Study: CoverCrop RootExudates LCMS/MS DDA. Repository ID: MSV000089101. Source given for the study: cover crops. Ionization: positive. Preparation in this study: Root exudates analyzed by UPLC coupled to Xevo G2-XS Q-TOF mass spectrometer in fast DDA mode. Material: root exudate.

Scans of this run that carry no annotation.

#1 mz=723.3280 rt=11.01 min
  723.3367=100
  427.1778=3
  678.3566=2
  199.1266=2
  451.1968=1
  488.8963=1
  677.2965=1
  481.0635=1
  572.1127=1
  573.2236=1
  660.0632=1
  221.1324=1
  320.2546=1
  663.3752=1
  301.0736=1
  304.0751=1
  610.7845=1
  638.9014=1
  687.4547=1
  348.2109=1
  452.1226=1
  453.3138=1

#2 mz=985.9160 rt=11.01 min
  985.9053=100
  719.3666=1
  802.4874=1
  636.9568=1
  804.3167=1

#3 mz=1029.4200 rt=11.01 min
  905.7806=100
  573.4366=78
  974.8665=76
  620.1984=66
  496.7810=60
  557.3075=60
  138.0551=54
  999.5833=51
  1005.3301=45
  281.1849=43
  849.9908=42
  994.8914=40
  899.9912=39
  995.0005=39
  191.0905=37
  988.9238=36
  860.2913=33
  863.2824=33
  959.2399=33
  295.1723=30
  961.8629=30
  752.5270=28

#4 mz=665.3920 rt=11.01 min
  624.4478=100
  599.9043=98
  625.3843=98
  630.4552=98
  539.9739=92
  281.1597=84
  583.3092=78
  196.1324=76
  605.3850=74
  138.0579=70
  605.3022=70
  656.2885=70
  440.0671=68
  453.1109=66
  520.3132=66
  297.1969=64
  576.4096=58
  244.1627=56
  249.1756=56
  478.8164=56
  506.1613=54
  660.8398=54

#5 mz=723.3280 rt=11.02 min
  723.3370=100
  413.1995=3
  239.1511=2
  566.0343=2
  610.9208=1
  573.2888=1
  507.7065=1
  582.9510=1
  636.3785=1
  704.9402=1
  169.0994=1
  212.1265=1
  230.1262=1
  285.1487=1
  459.2303=1
  602.3043=1
  700.7579=1
  301.2757=1
  526.8680=1
  656.4019=1
  687.3243=1
  281.1951=1

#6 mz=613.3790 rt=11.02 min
  85.1058=100
  415.2417=85
  504.2632=80
  371.2239=73
  385.1774=65
  415.2597=48
  549.1741=41
  572.3493=39
  212.1198=39
  553.2925=38
  521.2857=36
  585.3525=36
  115.0781=35
  221.1532=35
  587.3166=35
  221.1378=33
  489.2027=33
  573.3522=33
  584.9031=33
  596.4945=33
  175.1322=31
  302.1840=31

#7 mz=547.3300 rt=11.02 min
  379.1579=100
  477.3316=72
  513.2448=69
  373.4079=65
  363.2412=64
  407.3217=57
  490.3608=51
  299.1559=48
  310.1952=45
  486.3872=45
  385.1848=40
  429.2416=40
  455.3171=40
  474.1640=40
  531.2947=40
  95.0892=38
  347.1789=38
  383.1552=38
  446.2138=38
  484.2506=38
  289.1584=35
  465.1139=35

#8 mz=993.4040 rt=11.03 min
  993.3914=100
  695.0723=5
  953.5157=4
  977.5856=4
  385.1694=3
  951.3235=3
  175.1433=3
  517.2169=2
  916.4594=2
  767.1271=2
  762.3268=2
  874.4784=2
  912.9908=2
  947.9094=2
  982.2012=2
  990.4890=2
  722.9394=2
  767.4974=2
  910.9325=2
  328.1483=2
  529.3119=2
  722.0329=2

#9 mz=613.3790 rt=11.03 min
  133.0865=100
  415.2620=57
  240.2539=48
  525.4577=20
  383.2001=18
  533.3340=17
  281.1892=16
  376.1898=16
  265.1649=15
  298.1925=15
  499.1808=15
  229.1325=15
  237.1884=15
  322.1877=15
  371.2362=15
  453.1339=15
  500.2971=15
  161.1210=14
  221.1403=14
  415.2433=14
  167.0471=13
  175.1316=13

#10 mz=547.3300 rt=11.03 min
  547.3305=100
  208.1403=77
  426.2507=48
  499.3423=35
  489.0745=34
  379.1588=31
  211.1322=29
  314.2042=29
  173.0577=27
  452.2420=26
  447.2915=23
  529.3981=21
  518.8097=20
  408.7587=19
  412.1873=18
  475.8065=18
  203.1713=18
  445.2180=17
  135.0803=16
  233.1727=16
  276.0204=16
  281.1793=16

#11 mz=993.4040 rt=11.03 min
  133.0903=100
  451.2968=100
  796.6702=95
  815.3629=89
  831.4039=59
  401.1233=57
  516.7414=54
  708.3925=54
  711.2638=54
  845.7755=54
  912.9348=54
  927.5453=54
  950.6053=54
  590.2421=51
  631.3660=51
  976.6954=51
  295.1673=49
  429.0717=49
  504.2872=49
  616.7606=49
  781.4484=49
  784.0203=49

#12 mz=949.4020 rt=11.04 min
  949.3931=100
  585.7966=2
  686.2597=2
  897.3665=2
  89.0584=2
  796.4305=1
  809.0379=1
  437.8271=1
  933.5535=1
  565.9886=1
  777.0728=1
  854.3571=1
  905.5104=1
  627.9779=1
  485.1989=1
  587.7921=1
  611.3111=1
  798.3383=1
  836.2244=1
  867.0996=1
  891.3931=1
  636.1407=1

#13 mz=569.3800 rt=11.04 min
  133.0839=100
  177.1208=49
  540.8320=45
  117.0933=31
  116.0810=29
  177.1098=29
  173.1273=27
  371.2282=26
  99.0471=25
  438.1921=25
  371.2142=22
  485.0248=22
  397.3221=21
  499.3612=21
  181.2012=19
  541.2737=18
  548.6961=18
  231.8089=17
  539.8536=17
  560.3063=17
  301.1377=17
  175.1411=17

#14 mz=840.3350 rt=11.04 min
  840.3314=100
  399.1717=8
  759.3443=7
  599.2815=7
  754.8032=6
  823.3384=5
  711.3477=5
  564.7427=5
  755.2979=5
  654.9638=4
  784.1042=4
  368.1346=4
  422.2523=4
  539.2241=4
  367.9697=4
  790.3109=4
  824.9390=4
  473.2227=4
  668.2679=3
  692.7281=3
  700.3276=3
  828.3435=3

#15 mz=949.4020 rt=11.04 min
  949.3966=100
  926.4558=3
  919.4863=2
  811.3418=2
  860.0415=2
  327.1810=1
  932.0375=1
  813.8296=1
  719.9855=1
  315.1960=1
  881.6207=1
  908.3760=1
  907.3601=1
  770.7315=1
  829.4048=1
  613.6211=1
  889.4147=1
  647.1655=1
  484.4225=1
  529.2858=1
  804.4521=1
  394.2050=1

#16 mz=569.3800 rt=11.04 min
  371.2344=100
  438.2221=82
  133.0887=81
  133.0818=55
  389.2184=55
  438.1859=44
  458.1783=34
  553.4351=34
  301.2227=33
  470.8881=33
  331.1863=31
  105.0705=30
  127.1553=29
  542.8359=29
  142.1635=28
  87.0637=27
  477.2693=27
  327.2082=26
  371.1248=26
  385.1767=26
  385.1975=26
  89.0606=24

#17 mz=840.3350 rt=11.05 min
  840.3359=100
  558.1096=8
  571.0527=7
  758.8901=7
  805.4821=6
  760.2988=6
  828.6696=6
  571.1654=6
  626.8419=6
  665.4234=6
  763.7717=6
  267.2779=6
  510.1756=6
  528.1465=6
  594.9957=5
  777.3431=5
  443.1419=5
  606.8081=5
  755.8002=5
  795.9461=5
  804.9710=5
  805.4179=5

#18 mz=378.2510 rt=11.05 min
  296.2010=100
  297.2039=19
  337.1762=3
  250.2133=2
  99.0876=2

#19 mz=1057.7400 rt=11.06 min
  1019.8472=100
  868.4354=72
  987.2213=72
  1054.2118=67
  795.0080=61
  1013.3964=59
  1035.3947=54
  633.0688=52
  417.1216=50
  664.9997=50
  927.7255=50
  343.2255=48
  700.1631=48
  980.1982=48
  700.8965=46
  860.2474=46
  1016.5293=44
  1038.2874=44
  855.5246=43
  887.9542=43
  1029.0171=43
  975.4977=39

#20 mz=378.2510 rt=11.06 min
  296.2011=100
  297.2088=21
  338.2473=2

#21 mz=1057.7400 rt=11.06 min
  1022.7041=100
  852.9739=64
  708.3672=45
  1017.6346=44
  732.2946=42
  701.5753=41
  630.8954=39
  649.8340=39
  975.2708=39
  281.1385=37
  984.0142=37
  1022.4689=36
  574.3991=34
  788.0301=33
  850.3839=33
  976.3517=33
  1024.0247=33
  818.4224=31
  883.5000=31
  990.2494=31
  1044.9894=31
  468.2333=30

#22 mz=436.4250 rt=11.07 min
  354.3742=100
  355.3816=11
  355.3660=10
  396.2645=3
  336.3730=2
  418.4446=2

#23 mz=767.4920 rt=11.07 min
  767.4822=100
  558.1306=8
  722.0100=5
  550.2650=4
  315.1213=4
  750.5705=4
  627.1731=4
  644.7652=4
  531.2842=4
  639.1248=4
  686.3102=4
  135.1190=3
  419.1665=3
  165.9698=3
  222.1245=3
  132.0757=3
  463.3053=3
  472.2337=3
  513.2275=3
  681.0256=3
  710.3937=3
  724.6922=3

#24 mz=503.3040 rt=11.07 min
  339.2086=100
  385.1745=95
  420.2055=88
  227.2019=83
  134.0977=79
  351.2029=67
  272.9177=62
  334.2596=62
  463.3430=62
  179.1404=60
  273.0758=60
  344.1458=60
  378.0990=60
  305.2529=57
  370.2250=57
  381.1364=57
  223.0664=55
  428.1133=55
  383.2172=52
  386.1293=50
  400.3315=50
  244.8889=48

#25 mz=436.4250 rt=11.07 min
  354.3755=100
  355.3809=15
  110.0781=2
  320.2916=2
  180.1779=2
  351.2587=2

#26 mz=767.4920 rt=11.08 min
  767.4955=100
  669.3497=7
  627.8745=4
  173.0632=3
  295.1765=3
  605.2350=3
  624.2239=3
  591.4050=3
  707.3867=3
  732.4603=3
  726.3937=3
  517.2200=2
  598.3852=2
  513.0072=2
  561.4562=2
  756.8681=2
  504.1817=2
  709.4345=2
  310.1577=2
  564.8071=2
  620.3956=2
  631.5685=2

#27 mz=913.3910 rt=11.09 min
  913.3810=100
  485.2067=8
  734.4319=5
  898.4106=5
  681.7366=5
  791.0273=5
  154.0513=4
  504.3077=4
  870.8719=3
  175.1298=3
  627.9400=3
  752.7480=3
  375.0450=2
  490.1951=2
  887.7734=2
  588.5905=2
  715.1979=2
  561.3407=2
  663.3314=2
  723.4155=2
  327.8903=2
  874.2687=2

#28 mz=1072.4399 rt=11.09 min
  1072.4280=100
  975.1697=9
  290.3619=8
  872.5814=5
  57.0268=4
  955.2327=4
  975.4032=3
  993.1304=3
  257.1058=3
  456.7607=3
  699.1669=3
  814.8196=3
  883.3748=3
  682.4323=3
  851.4156=3
  1007.4408=2
  1041.0052=2
  804.2963=2
  943.8763=2
  925.4495=2
  621.5039=2
  1051.2281=2

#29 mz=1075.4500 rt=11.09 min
  1075.4611=100
  1049.8763=53
  881.8235=46
  773.5649=43
  155.0779=40
  1035.0375=39
  819.2974=37
  947.3930=34
  745.4361=33
  721.7222=31
  811.5289=31
  1013.0018=30
  730.4471=29
  1057.5702=29
  649.3090=27
  892.7260=26
  929.6046=26
  1021.2296=26
  1039.8785=26
  783.2727=25
  475.1618=24
  241.1054=23

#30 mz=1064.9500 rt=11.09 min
  1064.9347=100
  711.3002=1

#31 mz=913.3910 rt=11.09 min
  913.3825=100
  564.1837=7
  827.3909=5
  729.1790=5
  619.1612=4
  727.5943=4
  895.7209=3
  897.4774=3
  133.0942=3
  648.5220=3
  732.3226=3
  385.1602=3
  879.5334=3
  657.2883=2
  270.2000=2
  832.8793=2
  553.2200=2
  847.2821=2
  134.0862=2
  468.9667=2
  613.3865=2
  637.3930=2

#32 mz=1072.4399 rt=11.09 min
  1072.4301=100
  1067.8290=7
  871.7544=4
  808.5862=3
  986.8710=3
  1017.1990=3
  840.4097=2
  663.6688=2
  69.0002=2
  1037.5857=2
  868.1924=2
  531.2526=2
  1027.1166=2
  1052.8640=2
  650.3856=2
  944.8674=2
  488.2036=2
  107.9293=1
  1054.3281=1
  1060.1577=1
  574.1897=1
  1020.8646=1

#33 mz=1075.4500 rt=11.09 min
  946.3902=100
  957.5166=62
  860.3571=54
  903.3453=54
  938.4115=53
  1071.2898=49
  389.1176=46
  894.1139=44
  894.9690=43
  980.8810=40
  981.8939=38
  931.3806=37
  944.3915=37
  1068.8767=33
  869.5278=31
  1044.5613=31
  947.8809=30
  1032.3760=30
  988.8452=29
  655.1899=28
  724.3919=28
  860.1017=27

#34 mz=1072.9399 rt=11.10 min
  1072.9492=100
  666.3326=17
  695.4627=14
  675.7505=11
  959.4521=11
  990.2545=10
  1052.8097=10
  1041.3109=9
  1065.3292=9
  869.0817=8
  1001.4342=8
  1022.6346=8
  1065.6191=8
  1055.6138=7
  425.1817=7
  772.8490=7
  796.4612=7
  1036.3110=7
  1046.4705=7
  698.4644=7
  823.6636=7
  940.3213=7

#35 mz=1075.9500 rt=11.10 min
  1075.9406=100
  981.3895=20
  327.1478=17
  858.0172=12
  155.0745=9
  860.3433=9
  972.8238=8
  947.8732=8
  971.9058=8
  174.0907=7
  99.0796=7
  143.1043=7
  493.1772=7
  906.3513=7
  901.3906=6
  903.3448=6
  223.1178=5
  705.0363=5
  783.0891=5
  988.2710=5
  622.4490=5
  659.3824=5

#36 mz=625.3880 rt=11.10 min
  625.3932=100
  377.7418=53
  591.3955=40
  131.0709=39
  203.1724=37
  608.3947=31
  418.7710=29
  89.0613=28
  175.1030=27
  195.1145=25
  341.2233=25
  491.8414=24
  591.8813=24
  394.2396=22
  450.2821=22
  590.4000=22
  371.2472=21
  621.8521=21
  275.1371=21
  59.0527=20
  385.1808=20
  598.6797=20

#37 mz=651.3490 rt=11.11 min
  651.3494=100
  632.0385=15
  634.3724=10
  525.2794=9
  336.1646=9
  454.8816=8
  464.3097=8
  391.2549=8
  611.2164=7
  237.0932=6
  59.0496=5
  353.1631=5
  354.1866=5
  145.1077=4
  212.1170=4
  353.1783=4
  492.2699=4
  619.5618=4
  168.0752=4
  349.7525=4
  441.2959=4
  431.4875=3

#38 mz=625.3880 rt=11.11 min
  585.3045=100
  214.1541=90
  214.1418=84
  313.1854=81
  503.8439=75
  585.3328=59
  314.1946=57
  579.0075=55
  607.3992=51
  259.1721=46
  186.1200=43
  520.0535=43
  208.1373=41
  138.1341=39
  312.2007=39
  562.2801=39
  115.0683=36
  309.2124=36
  539.1200=36
  211.1180=35
  217.1356=35
  279.1698=35

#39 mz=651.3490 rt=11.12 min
  367.1523=100
  386.1945=69
  626.3652=67
  613.4447=41
  354.1789=40
  381.1854=38
  636.7193=38
  214.1432=33
  564.8121=32
  370.2007=29
  569.3256=29
  588.3363=29
  196.1420=28
  643.3354=28
  165.0967=27
  248.1941=27
  298.2552=27
  311.2645=27
  476.2743=27
  567.1340=26
  607.0251=26
  632.3951=26

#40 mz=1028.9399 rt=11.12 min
  711.3209=100
  987.9992=100
  493.5909=85
  881.0828=82

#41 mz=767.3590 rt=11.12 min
  767.3631=100
  555.3198=4
  115.1239=3
  449.3675=3
  515.1931=3
  479.5310=2
  260.9604=2
  416.2657=2
  505.0760=2
  728.3986=2
  483.1938=2
  597.2990=2
  314.0338=2
  565.6335=2
  684.9591=2
  752.4081=2
  349.1958=2
  726.9751=2
  753.8129=2
  543.3062=1
  669.3920=1
  622.9431=1

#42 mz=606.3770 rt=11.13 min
  277.1869=100
  328.2422=64
  406.3145=57
  561.2855=56
  214.0995=51
  301.0810=49
  101.0720=43
  312.1386=43
  463.2793=43
  439.1877=41
  524.4599=41
  588.2586=36
  423.1682=34
  266.9492=33
  484.4104=33
  416.3139=31
  268.1797=30
  256.2255=29
  271.9977=29
  324.3331=29
  409.2856=29
  561.3464=29

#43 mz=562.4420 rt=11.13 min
  283.2617=100
  280.2146=28
  284.2653=23
  504.3248=18
  463.2892=16
  545.4001=15
  450.4330=15
  526.3399=13
  533.9944=12
  371.1810=12
  263.8702=11
  232.9052=11
  118.0660=10
  149.1325=10
  417.2631=10
  560.7603=10

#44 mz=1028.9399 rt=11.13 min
  758.1236=100
  931.9971=98
  933.8771=94
  699.9701=90

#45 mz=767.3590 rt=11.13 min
  767.3618=100
  610.3879=7
  493.9927=4
  283.1799=4
  722.2651=4
  489.2036=4
  666.4376=4
  572.9871=3
  722.2841=3
  727.1777=3
  680.1797=3
  731.4338=3
  342.1892=3
  376.2488=3
  451.3013=3
  552.1459=3
  349.1948=2
  429.2680=2
  527.6692=2
  725.2943=2
  145.0888=2
  533.8895=2

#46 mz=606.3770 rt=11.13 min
  586.1250=100
  498.2749=78
  525.1794=38
  583.3491=36
  386.1819=28
  354.1667=26
  524.4081=26
  561.7910=25
  82.9509=25
  144.0671=23
  183.8311=21
  311.1490=20
  447.4423=19
  249.1500=17
  484.2422=17
  210.1033=17
  509.8470=17
  565.4285=17
  380.1576=16
  488.2192=16
  530.4063=15
  391.1818=15

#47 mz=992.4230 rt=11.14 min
  992.4118=100
  690.0927=2
  175.1279=2
  676.4349=2
  678.4457=2
  500.6868=2
  910.9062=2
  951.6226=2
  671.5522=1
  964.6870=1
  843.2296=1
  733.9272=1
  987.1879=1
  547.0903=1
  755.5984=1
  729.3121=1
  970.8937=1
  956.5609=1
  958.5742=1
  973.5437=1
  425.1663=1
  357.2675=1

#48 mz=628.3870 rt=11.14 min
  359.2306=100
  78.9920=92
  268.1161=88
  349.1984=86
  235.1638=80
  230.1763=78
  456.0092=78
  127.1537=71
  611.6576=71
  390.2432=67
  333.2158=65
  169.0685=63
  186.1532=61
  469.8195=59
  524.9941=59
  587.3068=59
  177.1091=55
  484.8018=53
  602.3233=53
  229.1077=47
  309.9359=47
  359.1459=47

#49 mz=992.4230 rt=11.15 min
  992.4121=100
  975.9938=2
  862.1357=2
  558.2471=2
  940.8926=2
  123.1161=2
  749.0789=1
  927.8694=1
  389.9573=1
  967.5072=1
  594.3976=1
  744.3984=1
  797.3422=1
  606.6137=1
  601.7743=1
  204.1638=1
  897.8665=1
  929.1424=1
  933.0602=1
  498.3277=1
  567.2218=1
  660.9258=1

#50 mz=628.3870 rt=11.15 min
  588.2783=100
  623.2178=87
  206.1212=83
  287.2391=81
  389.2198=79
  393.6602=79
  349.1251=72
  205.0913=70
  318.0665=70
  351.2202=70
  578.2679=62
  589.1743=60
  610.3354=55
  174.0838=53
  228.1620=53
  582.2638=53
  600.8492=53
  369.2311=51
  569.2155=51
  583.2481=51
  326.1227=47
  346.1668=47

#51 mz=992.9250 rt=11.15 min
  992.9124=100
  553.2364=2
  327.1996=1
  812.3521=1
  467.1990=1
  161.1223=1
  862.3357=1
  931.8204=1
  974.2001=1
  617.3807=1
  537.9530=1
  987.1716=1
  839.3537=1
  975.3880=1
  822.8027=1
  940.9116=1
  941.3632=1
  468.1848=1
  557.1715=1
  835.9024=1
  923.5359=1
  591.4055=1

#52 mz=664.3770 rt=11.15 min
  327.1158=100
  295.2110=89
  224.8017=84
  283.2678=79
  629.3744=77
  150.0709=75
  291.1278=75
  479.3310=71
  612.4559=66
  449.3257=59
  138.0892=52
  621.3051=48
  391.1565=46
  369.1630=45
  483.7065=45
  606.7294=45
  612.6868=45
  284.1302=43
  471.1657=43
  606.2230=43
  624.3813=43
  646.5003=43

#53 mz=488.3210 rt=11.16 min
  347.1861=100
  386.1983=84
  447.2177=84
  406.2241=60
  444.2046=59
  242.9095=56
  427.3652=49
  97.0680=43
  419.3273=43
  324.1501=41
  243.1364=40
  175.1432=39
  243.1774=39
  454.2808=39
  244.1074=36
  134.0569=34
  173.0552=34
  233.0389=34
  301.0779=34
  422.2344=34
  335.2197=31
  402.2987=31

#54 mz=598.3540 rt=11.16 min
  570.3549=100
  117.0892=70
  562.3735=69
  378.2926=61
  327.9904=57
  133.9839=54
  142.0569=54
  596.3594=52
  300.1248=50
  471.4205=50
  339.2380=48
  175.1345=46
  273.2172=46
  276.1035=46
  319.0816=46
  327.7428=46
  85.0986=44
  321.2392=44
  239.1445=43
  525.1044=43
  557.1330=43
  303.2394=41

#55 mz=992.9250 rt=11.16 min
  992.9149=100
  897.8710=2
  367.1484=2
  922.1318=1
  811.8272=1
  471.2041=1
  465.3501=1
  986.9050=1
  299.1049=1
  963.1267=1
  539.2068=1
  909.4885=1
  555.7203=1
  938.1752=1
  124.9179=1
  639.2617=1
  709.3500=1
  746.8298=1
  813.5627=1
  824.4303=1
  894.7966=1
  970.7197=1

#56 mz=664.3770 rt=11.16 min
  371.3471=100
  629.3838=84
  335.1717=82
  239.1422=65
  579.8937=56
  629.0639=56
  646.4284=53
  612.9092=49
  621.1865=49
  232.1304=47
  307.2656=41
  658.4315=40
  367.1544=38
  382.2619=38
  631.3649=38
  302.1713=37
  443.2683=37
  582.4306=35
  612.5609=35
  165.0961=32
  517.3666=32
  613.3457=32

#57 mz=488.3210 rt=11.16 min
  208.0990=100
  211.1064=88
  301.1470=86
  333.7867=62
  448.2799=49
  168.1475=44
  274.0762=41
  365.1883=41
  359.2278=39
  168.0666=38
  321.1213=38
  199.1274=36
  281.1942=36
  373.7707=36
  401.3106=36
  445.2336=36
  89.0581=33
  140.0613=33
  379.2260=33
  447.2805=33
  480.2492=33
  313.1263=32

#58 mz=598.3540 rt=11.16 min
  353.3030=100
  103.0434=71
  105.0728=61
  177.1347=56
  331.2732=55
  377.2332=55
  459.2408=47
  581.1497=46
  89.0616=44
  345.2209=44
  123.0817=40
  451.8704=40
  295.1677=39
  570.3196=39
  105.0822=36
  254.1182=34
  330.1284=33
  551.3634=32
  114.0595=31
  322.2104=29
  229.1135=28
  515.2319=28

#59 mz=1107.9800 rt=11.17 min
  856.2128=100
  877.2242=47
  993.6540=33
  1100.0345=33
  580.0381=28
  942.0232=26
  292.0839=24
  672.6677=24
  625.2354=20
  1083.4492=20
  947.3062=19
  798.5118=18
  919.0260=18
  1070.9412=18
  458.2885=18
  660.2458=18
  835.2866=18
  680.4018=17
  936.4105=17
  1025.2001=17
  1067.6069=17
  1087.2596=17

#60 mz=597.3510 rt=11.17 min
  535.3014=100
  553.3224=89
  480.2052=72
  364.0613=70
  557.2639=51
  477.2740=49
  473.4121=39
  335.2074=38
  588.8527=38
  315.2327=37
  401.3605=37
  503.3058=37
  271.1984=36
  285.1467=36
  557.2442=36
  581.9691=34
  175.1255=32
  319.2758=32
  351.1840=32
  524.7802=32
  314.0792=30
  523.4743=30

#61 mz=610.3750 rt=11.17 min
  403.2666=100
  610.3679=93
  570.0497=71
  598.7499=68
  251.1678=59
  482.1894=53
  576.8223=53
  261.1442=42
  385.1732=42
  583.6823=41
  163.0016=39
  327.1587=37
  117.1005=31
  383.1585=31
  417.2401=31
  491.3159=31
  484.1130=29
  444.3740=28
  593.3129=28
  437.1953=27
  570.1506=27
  130.0738=26

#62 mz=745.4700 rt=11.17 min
  745.4804=100
  584.3171=4
  577.2229=4
  227.0615=3
  491.3619=3
  729.9503=2
  207.0650=2
  547.3344=2
  326.1596=2
  147.1030=2
  428.2948=2
  610.8140=2
  544.4166=2
  587.9945=2
  492.2921=2
  598.8269=2
  703.9639=2
  137.1009=2
  524.3959=2
  584.4623=2
  592.3708=2
  624.3354=2

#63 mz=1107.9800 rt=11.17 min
  389.1352=100
  899.0734=76
  914.1383=76
  922.2570=76
  299.1038=72
